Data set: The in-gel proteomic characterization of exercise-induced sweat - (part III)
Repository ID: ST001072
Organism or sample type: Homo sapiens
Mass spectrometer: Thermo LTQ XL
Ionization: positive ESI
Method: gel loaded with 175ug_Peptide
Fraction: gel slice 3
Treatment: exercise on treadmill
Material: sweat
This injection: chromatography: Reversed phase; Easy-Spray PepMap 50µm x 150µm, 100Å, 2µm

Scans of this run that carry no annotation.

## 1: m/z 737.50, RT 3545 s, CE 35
388.88 41
389.52 40
505.11 54
562.75 48
563.51 48
619.32 61
661.64 51
679.47 100
680.52 50
719.56 43

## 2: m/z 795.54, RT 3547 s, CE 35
505.43 36
545.44 30
563.48 35
621.68 50
661.44 40
679.56 53
719.48 27
737.58 100
738.75 35
795.71 39

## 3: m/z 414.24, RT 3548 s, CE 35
261.19 2
300.98 2
367.41 4
370.30 3
378.48 3
384.44 2
387.17 6
396.21 100

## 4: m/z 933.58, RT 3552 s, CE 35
463.32 25
507.34 59
523.39 26
567.40 26
595.33 59
611.42 28
655.51 29
683.40 100
699.39 51
861.63 70

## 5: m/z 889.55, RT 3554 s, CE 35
463.28 25
523.31 14
551.40 53
567.49 23
611.39 31
639.54 100
640.47 18
655.50 40
777.53 20
817.57 46

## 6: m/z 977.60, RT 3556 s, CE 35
514.14 71
523.28 51
525.31 47
639.57 47
727.45 61
807.45 98
848.59 50
905.71 100
959.50 77
962.92 66

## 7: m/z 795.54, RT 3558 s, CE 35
487.18 46
545.48 58
561.57 40
563.36 46
622.08 52
679.57 31
737.55 75
738.64 100
775.32 36
795.83 31

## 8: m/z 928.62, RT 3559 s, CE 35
299.39 21
327.31 39
662.47 27
766.74 85
797.86 63
829.54 37
853.71 67
855.61 41
909.84 100

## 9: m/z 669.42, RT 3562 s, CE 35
243.10 24
271.08 24
287.14 42
331.13 55
391.19 25
419.29 100
435.25 51
463.29 37
557.31 67
597.39 54

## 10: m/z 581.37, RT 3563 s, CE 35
199.12 13
243.05 31
271.19 23
287.10 14
331.18 58
347.22 23
375.27 19
469.26 100
470.36 17
509.29 42

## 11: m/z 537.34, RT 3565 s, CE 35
199.13 23
243.06 18
271.09 21
287.16 61
291.17 9
303.37 23
332.15 12
425.37 100
465.41 34
519.28 12

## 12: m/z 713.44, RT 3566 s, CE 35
287.19 47
331.18 26
347.25 28
375.32 27
435.33 21
463.21 100
479.42 40
601.40 57
602.55 31
641.49 58

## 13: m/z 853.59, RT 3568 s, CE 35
239.30 25
416.19 23
505.57 24
563.54 33
621.60 30
679.39 31
719.60 36
737.65 38
795.73 100
853.68 44

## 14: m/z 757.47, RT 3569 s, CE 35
271.18 25
287.22 23
315.24 41
331.15 32
419.37 39
479.18 36
507.43 100
523.32 29
645.68 27
685.42 42

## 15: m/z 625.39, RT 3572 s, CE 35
199.18 26
271.16 47
287.20 75
347.25 24
375.33 100
391.26 42
419.23 29
513.34 81
514.36 37
553.44 67

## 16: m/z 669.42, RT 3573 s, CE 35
271.10 30
287.21 57
315.26 39
331.21 49
419.32 77
420.31 30
435.29 52
463.34 34
557.39 100
597.44 60

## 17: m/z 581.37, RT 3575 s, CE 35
227.06 21
243.18 70
259.07 36
287.21 32
331.29 100
346.84 38
375.33 27
411.23 20
469.36 75
510.62 30

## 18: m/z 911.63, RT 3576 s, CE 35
563.51 51
621.48 58
661.73 37
679.72 63
680.65 48
720.88 56
777.72 61
796.42 39
853.30 100
911.82 71

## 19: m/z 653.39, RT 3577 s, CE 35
359.31 50
403.19 39
447.42 38
541.22 76
546.44 25
561.37 29
595.45 79
618.71 28
625.02 28
635.36 100

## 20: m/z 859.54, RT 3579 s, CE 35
375.23 12
433.29 15
523.59 13
551.38 14
556.03 17
595.42 38
733.71 18
773.48 100
774.55 18
838.75 17

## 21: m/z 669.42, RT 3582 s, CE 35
243.16 35
271.17 61
315.09 53
331.26 60
419.38 100
435.27 54
463.40 35
557.47 91
597.18 48
650.68 58

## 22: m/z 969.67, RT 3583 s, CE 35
505.31 36
561.47 28
621.53 25
719.66 25
737.71 33
795.48 29
835.74 40
893.77 26
911.36 31
969.75 100

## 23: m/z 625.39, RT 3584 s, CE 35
271.22 52
287.16 44
331.14 23
375.28 100
376.46 20
391.24 45
513.35 79
553.45 55
567.70 19
607.42 21

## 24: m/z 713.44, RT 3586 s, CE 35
287.25 27
331.12 37
375.36 50
376.39 27
435.37 30
463.21 100
479.36 58
601.37 66
641.48 39
695.35 29

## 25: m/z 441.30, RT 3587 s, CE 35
135.30 12
170.99 11
221.02 14
271.28 9
315.30 100
370.86 12
379.35 11
422.33 12
423.34 30
424.25 19

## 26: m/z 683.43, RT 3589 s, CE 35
271.43 30
391.30 30
418.97 61
463.42 22
557.18 78
597.40 100
625.63 43
647.69 26
664.64 39
665.76 55

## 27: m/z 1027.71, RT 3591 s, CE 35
679.42 26
737.61 19
795.64 20
796.71 23
835.57 18
853.64 18
911.76 32
951.87 51
969.75 25
1027.78 100

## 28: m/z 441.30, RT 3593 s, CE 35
132.91 10
170.96 16
286.39 20
289.22 11
315.06 100
357.57 8
385.32 11
397.48 9
400.26 7
423.09 59

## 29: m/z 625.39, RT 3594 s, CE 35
259.11 16
271.23 46
347.29 33
375.18 66
391.19 43
419.19 25
513.34 100
553.42 86
554.20 16
589.22 17

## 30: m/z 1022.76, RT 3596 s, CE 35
508.56 15
551.30 16
788.66 10
867.67 28
955.18 24
965.88 22
995.22 13
1004.07 100

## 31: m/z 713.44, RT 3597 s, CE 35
243.22 58
287.20 38
331.14 63
359.16 37
420.16 37
435.31 77
463.31 100
479.28 60
601.45 38
641.44 52

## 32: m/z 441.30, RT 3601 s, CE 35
171.17 5
188.97 3
260.69 3
315.10 100
326.54 5
329.34 5
388.51 10
413.40 9
422.84 9
424.16 4

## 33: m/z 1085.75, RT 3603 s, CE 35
503.52 36
661.37 28
777.72 22
795.76 32
893.72 44
951.59 39
969.79 27
1009.78 23
1027.60 74
1085.81 100

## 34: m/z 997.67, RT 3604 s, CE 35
805.86 2
851.39 7
893.81 6
894.43 3
908.71 3
950.85 7
951.79 100
952.89 39
953.95 4
981.64 2

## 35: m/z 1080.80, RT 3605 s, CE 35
530.43 86
532.37 77
638.86 100
1019.65 91
1037.56 90
1045.23 46
1063.06 76

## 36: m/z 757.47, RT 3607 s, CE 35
287.18 44
403.41 43
419.40 60
463.37 32
507.25 57
597.61 40
645.20 60
671.39 33
685.55 59
738.57 100

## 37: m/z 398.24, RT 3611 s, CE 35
214.22 19
253.10 14
292.41 19
327.04 18
356.01 18
370.69 15
379.39 23
380.44 22
381.22 22
383.21 100

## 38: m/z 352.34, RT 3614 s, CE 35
133.25 3
200.33 3
257.87 3
308.41 4
311.22 100
324.05 6
324.93 6
328.95 35
333.67 7
335.27 6

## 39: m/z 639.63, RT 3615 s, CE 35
387.01 77
388.04 17
468.32 18
522.92 17
581.62 13
603.46 26
611.45 35
620.71 13
621.38 100
622.38 24

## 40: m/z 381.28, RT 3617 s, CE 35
192.08 16
254.80 16
280.81 29
337.22 25
345.26 25
352.08 19
353.26 39
362.54 18
363.35 100
366.32 11

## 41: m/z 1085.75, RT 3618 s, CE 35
505.78 31
573.60 21
917.38 22
989.67 19
1000.08 30
1055.27 51
1065.24 22
1067.25 100
1068.15 43
1085.85 30

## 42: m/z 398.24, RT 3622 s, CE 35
226.83 20
244.62 20
280.28 23
351.39 31
369.33 33
370.53 35
379.37 79
380.41 100
382.43 31
383.26 33

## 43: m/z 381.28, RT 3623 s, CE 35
220.00 18
225.92 33
265.15 21
307.38 23
345.09 37
352.60 29
353.23 53
360.80 34
363.29 100
364.40 24

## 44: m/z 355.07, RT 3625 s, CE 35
263.14 3
266.98 100
268.93 4
285.00 15
313.24 3
326.26 4
327.27 5
336.33 5
337.27 13
338.82 4

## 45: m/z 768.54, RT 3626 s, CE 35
460.76 30
461.88 24
654.74 21
722.42 44
724.32 27
732.31 25
733.57 31
740.38 23
749.72 100
750.60 77

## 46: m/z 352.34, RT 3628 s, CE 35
235.78 28
294.14 18
308.10 26
311.25 99
316.30 31
324.02 31
325.01 43
328.51 27
334.33 84
335.23 100

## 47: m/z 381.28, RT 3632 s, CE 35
318.90 11
321.20 15
334.27 12
337.29 13
353.07 14
354.39 10
360.85 21
362.07 13
363.15 100
364.10 13

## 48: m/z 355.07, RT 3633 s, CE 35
267.02 100
284.38 6
285.20 6
310.38 4
313.21 4
326.24 4
327.20 7
336.20 7
337.24 22
339.09 8

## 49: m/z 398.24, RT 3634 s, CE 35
142.90 10
159.04 14
351.31 13
353.24 12
355.31 12
370.30 22
379.20 69
380.25 100
381.16 13
383.20 19

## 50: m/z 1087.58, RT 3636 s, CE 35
325.99 15
481.42 21
700.47 12
710.57 14
727.81 20
728.57 100
840.30 24
1043.30 23
1068.93 39
1069.73 43

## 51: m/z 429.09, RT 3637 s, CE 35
341.10 100
383.21 26
385.23 21
393.42 24
399.16 18
400.21 32
409.18 26
410.13 57
411.01 77
412.08 19

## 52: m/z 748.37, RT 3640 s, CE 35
534.26 20
580.39 52
603.47 21
631.41 33
664.22 22
673.43 23
713.32 22
720.51 35
729.57 66
730.32 100

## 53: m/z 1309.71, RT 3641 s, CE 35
710.34 100
789.69 50
1026.57 31
1167.86 40
1191.82 42
1208.37 39
1255.66 36
1266.46 65
1274.86 44
1292.73 56

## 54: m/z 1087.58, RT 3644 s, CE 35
431.20 17
560.33 8
727.35 19
728.59 100
829.06 11
840.29 11
913.64 11
941.66 10
1067.20 13
1069.22 49

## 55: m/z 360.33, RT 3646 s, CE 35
244.95 14
271.25 13
301.08 12
315.95 17
319.11 20
332.29 30
340.41 14
341.28 30
342.24 100
343.20 59

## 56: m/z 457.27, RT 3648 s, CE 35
347.36 12
370.56 14
383.00 14
410.90 17
412.24 11
416.19 13
429.04 22
437.14 20
439.25 100
441.03 16

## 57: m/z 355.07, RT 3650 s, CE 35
159.10 6
267.01 100
285.05 7
293.11 6
314.09 6
326.97 11
336.41 30
337.27 37
338.67 6
339.47 7

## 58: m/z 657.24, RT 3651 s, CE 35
203.98 22
366.25 100
598.11 21
611.42 17
612.37 22
616.86 13
628.43 16
638.55 75
639.41 74
640.42 30

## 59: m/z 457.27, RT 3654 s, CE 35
243.45 18
386.29 16
389.05 26
410.89 19
413.19 46
429.14 52
437.12 57
438.34 19
439.27 100
440.28 31

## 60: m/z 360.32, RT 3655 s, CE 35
212.21 15
245.23 12
266.78 10
300.16 10
314.18 14
318.93 45
321.28 10
333.05 22
342.00 100
343.10 43
